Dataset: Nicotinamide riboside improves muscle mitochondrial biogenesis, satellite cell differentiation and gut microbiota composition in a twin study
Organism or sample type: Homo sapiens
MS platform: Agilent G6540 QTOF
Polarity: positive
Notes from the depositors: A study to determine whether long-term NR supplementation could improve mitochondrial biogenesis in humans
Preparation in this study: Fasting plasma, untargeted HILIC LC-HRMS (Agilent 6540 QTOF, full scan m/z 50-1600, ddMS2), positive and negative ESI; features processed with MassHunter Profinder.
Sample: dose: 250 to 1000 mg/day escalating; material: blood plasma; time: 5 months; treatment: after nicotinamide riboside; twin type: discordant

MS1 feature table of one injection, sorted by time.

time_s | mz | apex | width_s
26 | 501.395 | 1.6e3 | 5
26 | 588.441 | 1.6e3 | 4
27 | 214.180 | 2.1e3 | 5
27 | 730.379 | 1.8e3 | 2
27 | 211.170 | 1.7e3 | 4
27 | 409.371 | 1.6e3 | 10
27 | 385.346 | 1.5e3 | 4
27 | 608.485 | 2.2e3 | 2
27 | 623.227 | 2.2e3 | 2
27 | 564.314 | 2.0e3 | 4
27 | 334.307 | 2.0e3 | 2
27 | 301.217 | 1.8e3 | 4
27 | 607.462 | 1.7e3 | 3
27 | 545.419 | 1.5e3 | 2
27 | 391.344 | 1.3e3 | 4
27 | 628.503 | 1.2e3 | 12
27 | 419.235 | 1.2e3 | 4
28 | 463.340 | 1.8e3 | 2
28 | 497.422 | 1.7e3 | 8
28 | 612.327 | 1.5e3 | 2
28 | 489.358 | 1.4e3 | 4
28 | 378.324 | 1.2e3 | 7
28 | 459.349 | 1.1e3 | 4
29 | 150.127 | 2.0e3 | 2
29 | 293.211 | 1.8e3 | 4
29 | 193.158 | 1.8e3 | 4
29 | 639.321 | 2.2e3 | 4
29 | 442.340 | 1.6e3 | 3
29 | 59.049 | 1.5e3 | 3
29 | 644.491 | 1.5e3 | 7
29 | 391.284 | 1.1e3 | 10
30 | 455.274 | 2.1e3 | 2
30 | 882.434 | 2.0e3 | 5
30 | 226.159 | 1.7e3 | 10
30 | 810.410 | 1.7e3 | 4
30 | 129.102 | 9.5e2 | 11
30 | 563.215 | 9.0e2 | 3
30 | 808.398 | 8.8e2 | 4
31 | 566.283 | 2.0e3 | 2
31 | 276.196 | 1.8e3 | 9
31 | 636.326 | 1.5e3 | 5
31 | 394.204 | 1.1e3 | 3
31 | 530.282 | 2.1e3 | 6
31 | 708.345 | 2.0e3 | 3
31 | 754.382 | 1.9e3 | 4
31 | 397.310 | 1.8e3 | 2
31 | 766.386 | 1.4e3 | 4
31 | 710.360 | 1.4e3 | 5
31 | 753.376 | 1.3e3 | 6
31 | 494.261 | 1.3e3 | 4
31 | 631.301 | 1.1e3 | 3
31 | 285.298 | 9.3e2 | 10
31 | 575.311 | 8.9e2 | 3
31 | 422.348 | 8.5e2 | 6
31 | 1068.519 | 6.6e2 | 3
31 | 1054.510 | 6.4e2 | 5
32 | 840.420 | 2.2e3 | 4
32 | 884.445 | 2.0e3 | 4
32 | 768.398 | 1.8e3 | 4
32 | 433.330 | 1.6e3 | 4
32 | 896.447 | 1.5e3 | 4
32 | 1070.534 | 1.5e3 | 4
32 | 696.349 | 1.3e3 | 4
32 | 615.245 | 1.3e3 | 4
32 | 181.133 | 1.2e3 | 5
32 | 454.375 | 1.1e3 | 6
32 | 731.362 | 1.1e3 | 4
32 | 580.299 | 1.0e3 | 4
32 | 242.174 | 9.3e2 | 6
32 | 839.413 | 9.3e2 | 4
32 | 441.317 | 8.0e2 | 3
32 | 316.321 | 7.9e2 | 10
32 | 691.351 | 1.8e3 | 2
32 | 524.269 | 1.7e3 | 4
32 | 559.275 | 1.6e3 | 2
32 | 970.485 | 1.6e3 | 4
32 | 826.410 | 1.6e3 | 4
32 | 968.472 | 1.6e3 | 2
32 | 1014.508 | 1.6e3 | 6
32 | 594.312 | 1.6e3 | 2
32 | 1200.599 | 1.4e3 | 3
32 | 148.112 | 1.4e3 | 5
32 | 1012.499 | 1.3e3 | 8
32 | 1098.534 | 1.3e3 | 3
32 | 537.536 | 1.2e3 | 12
32 | 510.254 | 1.2e3 | 2
32 | 1026.509 | 1.1e3 | 3
32 | 724.374 | 9.7e2 | 4
32 | 210.164 | 9.4e2 | 6
32 | 794.383 | 7.7e2 | 5
32 | 159.157 | 5.6e2 | 7
33 | 1028.526 | 2.0e3 | 4
33 | 205.097 | 1.9e3 | 5
33 | 489.232 | 1.6e3 | 2
33 | 311.314 | 1.4e3 | 10
33 | 331.191 | 1.2e3 | 4
33 | 1142.561 | 1.2e3 | 4
33 | 240.197 | 1.2e3 | 6
33 | 825.411 | 1.1e3 | 3
33 | 678.331 | 1.1e3 | 7
